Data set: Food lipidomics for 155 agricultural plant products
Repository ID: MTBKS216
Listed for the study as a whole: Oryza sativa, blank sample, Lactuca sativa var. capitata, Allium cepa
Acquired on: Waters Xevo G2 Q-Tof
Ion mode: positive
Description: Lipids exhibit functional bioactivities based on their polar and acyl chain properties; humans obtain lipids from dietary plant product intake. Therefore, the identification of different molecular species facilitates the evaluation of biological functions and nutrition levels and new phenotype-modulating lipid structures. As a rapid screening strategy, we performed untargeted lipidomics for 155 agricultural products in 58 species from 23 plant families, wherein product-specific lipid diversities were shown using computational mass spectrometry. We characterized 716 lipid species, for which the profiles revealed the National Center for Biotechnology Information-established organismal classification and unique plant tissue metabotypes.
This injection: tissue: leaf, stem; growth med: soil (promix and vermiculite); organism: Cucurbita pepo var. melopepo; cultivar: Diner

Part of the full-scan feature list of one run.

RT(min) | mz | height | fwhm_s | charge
1.40 | 1282.352 | 7.0e2 | 4 | -
1.40 | 599.404 | 4.4e2 | 2 | -
1.40 | 190.962 | 5.7e2 | 4 | -
1.41 | 962.517 | 7.5e2 | 3 | -
1.41 | 1283.347 | 4.8e2 | 3 | -
1.41 | 247.227 | 4.2e2 | 4 | -
1.42 | 1282.007 | 8.6e2 | 2 | -
1.43 | 190.959 | 7.8e2 | 8 | -
1.43 | 144.981 | 7.7e2 | 1 | -
1.43 | 277.217 | 1.5e3 | 6 | -
1.43 | 519.326 | 1.2e3 | 3 | -
1.43 | 118.089 | 4.3e2 | 2 | -
1.43 | 147.933 | 1.0e3 | 19 | -
1.44 | 599.402 | 6.4e2 | 1 | -
1.44 | 171.145 | 3.0e2 | 3 | -
1.45 | 348.299 | 4.1e2 | 3 | -
1.45 | 1283.362 | 3.8e2 | 2 | -
1.46 | 1282.997 | 6.5e2 | 2 | 1
1.46 | 279.230 | 7.9e2 | 3 | 1
1.46 | 601.422 | 7.3e2 | 10 | -
1.46 | 277.221 | 1.4e3 | 2 | -
1.46 | 533.365 | 8.5e2 | 2 | -
1.46 | 295.222 | 3.2e2 | 4 | -
1.47 | 335.253 | 1.0e3 | 2 | -
1.47 | 149.932 | 1.0e3 | 11 | -
1.47 | 538.301 | 8.6e2 | 5 | -
1.47 | 320.302 | 6.2e2 | 2 | -
1.47 | 832.600 | 4.6e2 | 2 | -
1.47 | 129.106 | 3.0e2 | 6 | -
1.48 | 221.157 | 5.5e2 | 2 | -
1.48 | 141.958 | 3.0e2 | 2 | -
1.49 | 533.339 | 8.3e2 | 3 | -
1.49 | 182.987 | 4.8e2 | 2 | -
1.49 | 295.230 | 3.6e2 | 2 | -
1.50 | 515.319 | 5.1e2 | 4 | -
1.50 | 583.400 | 4.7e2 | 3 | -
1.50 | 602.413 | 4.2e2 | 2 | -
1.50 | 190.950 | 9.1e2 | 2 | -
1.50 | 602.434 | 3.3e2 | 3 | -
1.51 | 261.224 | 9.3e2 | 3 | -
